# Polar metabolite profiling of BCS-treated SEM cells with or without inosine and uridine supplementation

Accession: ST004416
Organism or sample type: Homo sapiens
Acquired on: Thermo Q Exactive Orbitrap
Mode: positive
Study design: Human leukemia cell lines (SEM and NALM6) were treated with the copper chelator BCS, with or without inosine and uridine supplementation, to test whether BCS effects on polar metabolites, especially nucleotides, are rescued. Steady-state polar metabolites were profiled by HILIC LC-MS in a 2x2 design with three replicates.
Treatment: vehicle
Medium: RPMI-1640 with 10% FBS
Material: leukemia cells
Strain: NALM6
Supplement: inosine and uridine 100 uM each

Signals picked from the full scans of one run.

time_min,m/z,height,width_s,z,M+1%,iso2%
9.34,277.139,3.3e5,16,-,-,-
9.34,279.090,2.1e5,30,-,-,-
9.34,111.008,1.7e5,28,-,-,-
9.34,380.099,1.6e5,17,-,-,-
9.34,171.040,1.2e5,22,-,-,-
9.34,416.001,1.0e5,15,-,-,-
9.36,137.046,9.5e5,16,-,-,-
9.36,350.071,8.7e5,29,-,-,-
9.36,366.065,8.7e5,28,-,-,-
9.36,164.103,6.4e5,14,-,-,-
9.36,132.029,5.7e5,20,-,-,-
9.36,249.045,2.5e5,17,-,-,-
9.36,371.035,2.3e5,14,-,-,-
9.36,292.113,2.2e5,24,-,-,-
9.36,128.071,1.9e5,87,-,-,-
9.36,323.108,1.8e5,25,-,-,-
9.36,140.034,1.4e5,71,-,-,-
9.36,189.051,1.4e5,21,-,-,-
9.36,420.098,1.3e5,9,-,-,-
9.36,396.113,1.2e5,14,-,-,-
9.38,208.045,7.6e5,29,-,-,-
9.38,157.013,6.8e5,16,-,-,-
9.38,433.039,4.6e5,17,-,-,-
9.38,451.049,4.1e5,16,-,-,-
9.38,211.045,3.8e5,14,-,-,-
9.38,215.066,3.8e5,23,-,-,-
9.38,381.042,3.2e5,20,-,-,-
9.38,243.050,2.8e5,54,-,-,-
9.38,332.060,2.3e5,35,-,-,-
9.38,762.591,1.9e5,72,-,-,-
9.38,100.039,1.9e5,30,-,-,-
9.38,144.029,1.8e5,44,-,-,-
9.38,255.008,1.7e5,32,-,-,-
9.38,172.024,1.7e5,129,-,-,-
9.38,126.018,1.3e5,14,-,-,-
9.38,247.044,1.3e5,6,-,-,-
9.38,420.319,1.0e5,12,-,-,-
9.40,239.066,8.4e5,45,-,-,-
9.40,146.045,6.6e5,27,-,-,-
9.40,295.113,4.4e5,27,-,-,-
9.40,277.102,4.1e5,36,-,-,-
9.40,368.082,3.3e5,39,-,-,-
9.40,234.060,3.3e5,23,-,-,-
9.40,155.045,2.5e5,80,-,-,-
9.40,306.082,2.4e5,28,-,-,-
9.40,247.092,2.2e5,18,-,-,-
9.40,213.087,2.2e5,56,-,-,-
9.40,216.087,2.1e5,23,-,-,-
9.40,189.039,1.9e5,16,-,-,-
9.40,391.047,1.8e5,25,-,-,-
9.40,194.054,1.7e5,28,-,-,-
9.40,259.092,1.4e5,9,-,-,-
9.40,172.060,1.4e5,23,-,-,-
9.42,257.076,8.7e5,68,-,-,-
9.42,296.131,7.0e5,192,-,-,-
9.42,206.066,4.9e5,40,-,-,-
9.42,335.096,3.0e5,32,-,-,-
9.42,214.071,2.5e5,46,-,-,-
9.42,680.478,1.7e5,120,-,-,-
9.42,284.097,1.4e5,31,-,-,-
9.42,280.162,1.4e5,85,-,-,-
9.42,209.154,1.3e5,164,-,-,-
9.42,143.045,1.3e5,45,-,-,-
9.44,232.081,8.6e5,31,-,-,-
9.44,291.082,7.2e5,18,-,-,-
9.44,204.050,6.6e5,14,-,-,-
9.44,337.087,5.0e5,17,-,-,-
9.44,215.016,4.4e5,17,-,-,-
9.44,472.129,3.9e5,40,-,-,-
9.44,249.000,2.8e5,15,-,-,-
9.44,113.023,2.8e5,27,-,-,-
9.44,732.552,2.7e5,59,-,-,-
9.44,746.604,2.2e5,61,-,-,-
9.44,425.053,2.1e5,13,-,-,-
9.44,251.185,2.0e5,152,-,-,-
9.44,158.045,1.6e5,28,-,-,-
9.44,507.078,1.6e5,32,-,-,-
9.44,211.169,1.6e5,154,-,-,-
9.44,367.071,1.5e5,12,-,-,-
9.44,227.055,1.4e5,14,-,-,-
9.44,208.169,1.4e5,77,-,-,-
9.44,121.069,1.4e5,37,-,-,-
9.44,351.074,1.3e5,15,-,-,-
9.44,256.030,1.3e5,13,-,-,-
9.46,260.076,6.4e5,39,-,-,-
9.46,276.071,6.1e5,60,-,-,-
9.46,262.103,6.0e5,22,-,-,-
9.46,184.141,5.1e5,6,-,-,-
9.46,303.082,5.1e5,34,-,-,-
9.46,288.071,3.7e5,16,-,-,-
9.46,258.060,3.4e5,29,-,-,-
9.46,231.069,2.6e5,35,-,-,-
9.46,242.066,2.3e5,39,-,-,-
9.46,405.113,2.3e5,40,-,-,-
9.46,235.056,2.1e5,27,-,-,-
9.46,219.057,1.8e5,50,-,-,-
9.46,203.055,1.5e5,14,-,-,-
9.46,300.201,1.4e5,75,-,-,-
9.48,273.071,2.4e5,22,-,-,-
9.48,444.078,2.2e5,8,-,-,-
9.48,353.107,2.1e5,35,-,-,-
9.48,141.041,1.7e5,17,-,-,-
9.48,202.071,1.7e5,35,-,-,-
9.48,482.405,1.5e5,64,-,-,-
9.48,187.021,1.4e5,12,-,-,-
9.48,163.075,1.4e5,105,-,-,-
9.48,247.056,1.4e5,9,-,-,-
9.48,210.076,1.2e5,5,-,-,-
9.48,123.080,1.2e5,20,-,-,-
9.48,406.097,9.9e4,12,-,-,-
9.50,264.071,4.4e5,42,-,-,-
9.50,132.102,1.7e5,78,-,-,-
9.50,168.029,1.5e5,10,-,-,-
9.50,349.087,9.8e4,9,-,-,-
9.52,314.107,3.9e5,47,-,-,-
9.52,186.062,2.3e5,18,-,-,-
9.52,324.058,1.7e5,15,-,-,-
9.52,406.058,1.7e5,30,-,-,-
9.52,449.034,1.7e5,12,-,-,-
9.52,389.070,1.1e5,14,-,-,-
9.54,221.077,5.4e5,15,-,-,-
9.54,198.185,1.8e5,90,-,-,-
9.54,379.027,1.7e5,14,-,-,-
9.54,488.124,1.6e5,35,-,-,-
9.54,373.075,1.5e5,43,-,-,-
9.54,394.352,1.3e5,68,-,-,-
9.54,225.039,1.2e5,22,-,-,-
9.55,236.076,3.9e5,23,-,-,-
9.55,336.325,2.9e5,163,-,-,-
9.55,390.063,2.6e5,47,-,-,-
9.55,663.453,2.0e5,132,-,-,-
9.55,350.326,9.2e4,31,-,-,-
9.57,244.045,2.1e5,27,-,-,-
9.57,250.055,2.1e5,18,-,-,-
9.57,401.070,1.1e5,38,-,-,-
9.59,266.087,4.6e5,59,-,-,-
9.59,478.082,3.3e5,32,-,-,-
9.59,246.060,3.1e5,51,-,-,-
9.59,599.003,1.4e5,36,-,-,-
9.59,193.159,1.3e5,67,-,-,-
9.59,129.102,1.1e5,30,-,-,-
9.59,240.050,1.1e5,6,-,-,-
9.61,338.076,7.7e5,16,-,-,-
9.61,248.087,3.6e5,21,-,-,-
9.61,442.118,2.2e5,67,-,-,-
9.61,303.068,1.8e5,24,-,-,-
9.61,209.044,1.4e5,9,-,-,-
9.61,514.121,1.3e5,16,-,-,-
9.63,243.026,3.5e5,27,-,-,-
9.63,184.049,3.4e5,17,-,-,-
9.63,391.086,2.1e5,46,-,-,-
9.63,388.086,1.0e5,6,-,-,-
9.63,420.319,1.0e5,172,-,-,-
9.65,357.055,4.0e5,13,-,-,-
9.65,283.018,3.0e5,24,-,-,-
9.65,173.201,2.7e5,293,-,-,-
9.65,259.092,1.3e5,20,-,-,-
9.65,213.160,9.6e4,16,-,-,-
9.65,124.039,8.7e4,7,-,-,-
9.67,312.092,3.9e5,56,-,-,-
9.67,91.054,1.5e5,79,-,-,-
9.67,390.102,1.4e5,41,-,-,-
9.69,164.128,2.4e5,62,-,-,-
9.69,492.008,2.2e5,21,-,-,-
9.69,144.138,8.5e4,8,-,-,-
9.71,433.095,1.8e5,68,-,-,-
9.71,297.134,1.2e5,121,-,-,-
9.71,329.047,1.2e5,12,-,-,-
9.71,142.123,9.5e4,27,-,-,-
9.71,295.211,9.2e4,13,-,-,-
9.71,506.257,9.0e4,7,-,-,-
9.71,844.434,8.8e4,20,-,-,-
9.73,598.000,5.1e5,38,-,-,-
9.73,457.303,3.6e5,324,-,-,-
9.73,462.361,2.5e5,44,-,-,-
9.73,340.027,1.2e5,21,-,-,-
9.73,295.085,1.0e5,17,-,-,-
9.75,184.066,5.9e5,24,-,-,-
9.75,184.008,3.1e5,17,-,-,-
9.75,447.074,2.0e5,46,-,-,-
9.75,667.121,1.4e5,15,-,-,-
9.75,361.037,9.8e4,13,-,-,-
9.75,315.174,9.4e4,17,-,-,-
9.75,349.087,7.5e4,6,-,-,-
9.77,721.505,2.8e5,183,-,-,-
9.77,408.113,2.0e5,47,-,-,-
9.77,190.107,1.6e5,129,-,-,-
9.77,868.137,1.6e5,17,-,-,-
9.77,320.108,1.2e5,9,-,-,-
9.77,302.243,1.2e5,29,-,-,-
9.77,123.092,1.2e5,124,-,-,-
9.77,188.128,8.5e4,19,-,-,-
9.77,813.682,7.6e4,7,-,-,-
9.79,319.063,5.9e5,46,-,-,-
9.79,102.128,5.5e5,156,-,-,-
9.79,412.389,1.8e5,35,-,-,-
9.79,189.196,9.5e4,23,-,-,-
9.79,186.124,8.3e4,7,-,-,-
9.81,261.037,1.5e5,27,-,-,-
9.81,708.487,1.2e5,27,-,-,-
9.81,449.337,1.0e5,10,-,-,-
9.81,570.456,7.4e4,7,-,-,-
9.82,347.071,8.0e5,24,-,-,-
9.82,444.379,4.7e5,328,-,-,-
9.82,339.103,4.1e5,36,-,-,-
9.82,442.100,2.6e5,17,-,-,-
9.82,364.097,2.4e5,28,-,-,-
9.82,184.141,2.3e5,12,-,-,-
9.82,415.097,1.5e5,22,-,-,-
9.82,387.103,1.4e5,12,-,-,-
9.82,338.119,1.3e5,8,-,-,-
9.82,428.384,1.2e5,260,-,-,-
9.82,164.085,1.2e5,19,-,-,-
9.82,138.076,1.0e5,23,-,-,-
9.82,128.107,7.4e4,12,-,-,-
9.84,329.061,4.3e5,21,-,-,-
9.84,369.053,4.2e5,14,-,-,-
9.84,244.079,2.6e5,12,-,-,-
9.84,223.075,2.4e5,16,-,-,-
9.84,245.026,1.4e5,13,-,-,-
9.84,138.091,1.3e5,12,-,-,-
9.84,460.110,1.2e5,24,-,-,-
9.84,106.086,9.7e4,12,-,-,-
9.84,230.175,9.4e4,12,-,-,-
9.84,274.274,9.0e4,9,-,-,-
9.84,237.196,8.6e4,7,-,-,-
9.84,396.113,8.5e4,12,-,-,-
9.84,316.064,7.7e4,8,-,-,-
9.84,189.039,7.7e4,8,-,-,-
9.86,203.052,7.5e5,12,-,-,-
9.86,214.032,3.1e5,44,-,-,-
9.86,230.027,2.6e5,46,-,-,-
9.86,234.077,2.2e5,37,-,-,-
9.86,333.021,1.2e5,6,-,-,-
9.86,155.107,9.5e4,15,-,-,-
9.86,346.087,9.3e4,17,-,-,-
9.86,213.123,7.6e4,9,-,-,-
9.88,232.042,9.3e5,49,1,9,-
9.88,317.047,6.1e5,16,-,-,-
9.88,299.037,4.3e5,12,-,-,-
9.88,360.139,1.1e5,16,-,-,-
9.90,461.358,8.5e5,326,-,-,-
9.90,345.042,5.0e5,14,-,-,-
9.90,146.165,1.7e5,44,-,-,-
9.90,192.987,1.7e5,13,-,-,-
9.90,263.054,1.6e5,26,-,-,-
9.90,431.079,1.4e5,38,-,-,-
9.90,157.080,1.4e5,21,-,-,-
9.90,219.005,1.1e5,7,-,-,-
9.90,790.620,8.3e4,14,-,-,-
9.90,187.071,7.8e4,8,-,-,-
9.92,289.054,8.7e5,26,1,9,-
9.92,277.055,6.0e5,19,-,-,-
9.92,489.085,2.9e5,21,-,-,-
9.92,444.134,1.9e5,70,-,-,-
9.92,500.023,1.6e5,14,-,-,-
9.92,504.965,1.2e5,19,-,-,-
9.92,171.040,9.1e4,14,-,-,-
9.92,243.061,9.0e4,10,-,-,-
9.92,286.248,9.0e4,7,-,-,-
9.92,276.155,8.9e4,12,-,-,-
9.92,747.608,8.2e4,14,-,-,-
9.94,158.154,6.1e5,245,-,-,-
9.94,318.081,3.2e5,16,-,-,-
9.94,354.336,2.0e5,153,-,-,-
9.94,131.118,1.5e5,56,-,-,-
9.94,424.108,1.4e5,39,-,-,-
9.94,150.112,1.1e5,22,-,-,-
9.94,415.084,1.0e5,10,-,-,-
9.94,152.071,8.1e4,14,-,-,-
9.94,222.112,6.8e4,6,-,-,-
9.96,205.082,4.3e5,15,-,-,-
9.96,363.032,2.9e5,14,-,-,-
9.96,403.084,1.9e5,31,-,-,-
9.96,281.026,1.5e5,9,-,-,-
9.96,320.060,1.4e5,46,-,-,-
9.96,288.071,1.1e5,36,-,-,-
9.96,383.129,1.1e5,10,-,-,-
9.96,200.184,8.6e4,9,-,-,-
9.98,171.005,3.8e5,20,-,-,-
9.98,252.993,3.4e5,13,-,-,-
9.98,274.055,2.7e5,22,-,-,-
9.98,297.021,1.5e5,10,-,-,-
9.98,281.139,1.4e5,100,-,-,-
9.98,133.079,9.1e4,20,-,-,-
10.00,227.055,4.3e5,13,-,-,-
10.00,386.092,2.9e5,21,-,-,-
10.00,181.008,2.5e5,10,-,-,-
10.00,273.036,2.0e5,15,-,-,-
10.00,482.996,1.8e5,17,-,-,-
10.00,228.050,1.8e5,41,-,-,-
10.00,452.103,1.6e5,58,-,-,-
10.00,404.060,1.2e5,19,-,-,-
10.00,463.070,1.2e5,14,-,-,-
10.00,677.092,1.0e5,8,-,-,-
10.00,165.018,9.8e4,12,-,-,-
10.00,314.146,9.3e4,6,-,-,-
10.00,157.013,8.1e4,9,-,-,-
10.02,305.050,9.5e5,21,1,11,-
10.02,259.044,8.1e5,14,1,12,-
10.02,348.055,6.5e5,16,-,-,-
10.02,182.045,1.9e5,19,-,-,-
10.02,396.094,1.7e5,21,-,-,-
10.02,196.060,1.6e5,56,-,-,-
10.02,97.027,1.5e5,23,-,-,-
10.02,469.000,1.1e5,6,-,-,-
10.02,183.029,1.1e5,31,-,-,-
10.02,189.039,1.0e5,8,-,-,-
10.02,327.032,1.0e5,16,-,-,-
10.02,209.044,1.0e5,22,-,-,-
10.02,240.050,9.2e4,13,-,-,-
10.02,400.108,8.7e4,12,-,-,-
10.02,81.045,8.6e4,32,-,-,-
10.02,434.093,7.5e4,8,-,-,-
10.04,275.039,9.8e5,15,1,9,-
10.04,393.102,7.5e5,17,-,-,-
10.04,304.066,7.2e5,17,1,12,-
10.04,271.044,2.6e5,16,-,-,-
10.04,213.039,2.2e5,15,-,-,-
10.04,200.055,2.1e5,21,-,-,-
10.04,139.039,1.6e5,17,-,-,-
10.04,361.076,1.5e5,31,-,-,-
10.04,231.050,1.4e5,35,-,-,-
10.04,173.044,1.2e5,15,-,-,-
10.04,448.119,1.1e5,24,-,-,-
10.04,282.082,1.0e5,14,-,-,-
10.04,241.033,9.8e4,10,-,-,-
10.04,407.081,9.3e4,17,-,-,-
10.04,257.029,8.6e4,13,-,-,-
10.04,195.029,7.2e4,12,-,-,-
10.06,219.050,5.8e5,14,-,-,-
10.06,589.044,5.0e5,10,1,19,-
10.06,447.018,4.7e5,10,-,-,-
10.06,249.060,4.6e5,17,-,-,-
10.06,201.039,2.3e5,27,-,-,-
10.06,287.039,2.2e5,29,-,-,-
10.06,286.055,1.6e5,27,-,-,-
10.06,225.039,1.5e5,14,-,-,-
10.06,411.113,1.5e5,20,-,-,-
10.06,446.022,1.3e5,7,-,-,-
10.06,426.991,1.1e5,8,-,-,-
10.06,331.077,1.0e5,13,-,-,-
10.06,197.044,1.0e5,16,-,-,-
10.06,152.034,1.0e5,96,-,-,-
10.06,247.044,1.0e5,7,-,-,-
10.06,214.099,1.0e5,127,-,-,-
10.06,137.023,9.3e4,6,-,-,-
10.06,130.123,9.0e4,72,-,-,-
10.06,169.013,8.8e4,10,-,-,-
10.06,215.055,8.7e4,7,-,-,-
10.06,229.034,8.1e4,8,-,-,-
10.06,211.024,8.1e4,9,-,-,-
10.06,166.086,7.7e4,12,-,-,-
10.08,363.091,5.4e5,38,-,-,-
10.08,334.076,5.3e5,14,-,-,-
10.08,335.058,3.6e5,17,-,-,-
10.08,167.034,2.2e5,17,-,-,-
10.08,458.022,1.7e5,6,-,-,-
10.08,349.087,1.6e5,15,-,-,-
10.08,345.081,1.6e5,44,-,-,-
10.08,313.066,1.3e5,16,-,-,-
10.08,265.055,1.2e5,12,-,-,-
10.08,149.060,8.9e4,13,-,-,-
10.08,170.045,8.6e4,9,-,-,-
10.08,377.071,8.5e4,7,-,-,-
10.10,303.047,2.1e5,32,-,-,-
10.10,367.098,1.8e5,64,-,-,-
10.10,444.079,1.7e5,13,-,-,-
10.11,567.061,2.6e5,13,-,-,-
10.11,351.075,8.7e4,14,-,-,-
10.11,358.367,8.6e4,55,-,-,-
10.11,403.118,8.3e4,57,-,-,-
10.11,458.113,7.9e4,23,-,-,-
10.13,295.065,2.8e5,14,-,-,-
10.13,484.129,2.4e5,49,-,-,-
10.13,81.998,1.8e5,7,-,-,-
10.13,734.061,1.5e5,21,-,-,-
10.13,147.029,1.1e5,13,-,-,-
10.13,439.020,1.1e5,15,-,-,-
10.13,454.997,9.8e4,12,-,-,-
10.15,184.066,3.1e5,20,-,-,-
10.15,97.028,2.3e5,16,-,-,-
10.15,241.067,1.2e5,20,-,-,-
10.17,286.076,2.0e5,20,-,-,-
10.17,438.095,1.5e5,37,-,-,-
10.17,216.050,8.7e4,24,-,-,-
10.19,746.097,2.9e5,16,-,-,-
10.19,330.102,2.8e5,17,-,-,-
10.19,200.040,2.6e5,17,-,-,-
10.19,165.051,2.2e5,23,-,-,-
10.19,81.998,2.0e5,12,-,-,-
10.19,155.034,1.5e5,24,-,-,-
10.19,216.018,1.0e5,14,-,-,-
10.19,123.080,1.0e5,129,-,-,-
10.19,189.051,9.8e4,71,-,-,-
10.19,348.092,9.0e4,27,-,-,-
10.19,124.024,9.0e4,19,-,-,-
10.19,194.066,8.2e4,8,-,-,-
10.19,384.295,7.8e4,5,-,-,-
10.21,627.948,3.0e5,21,-,-,-
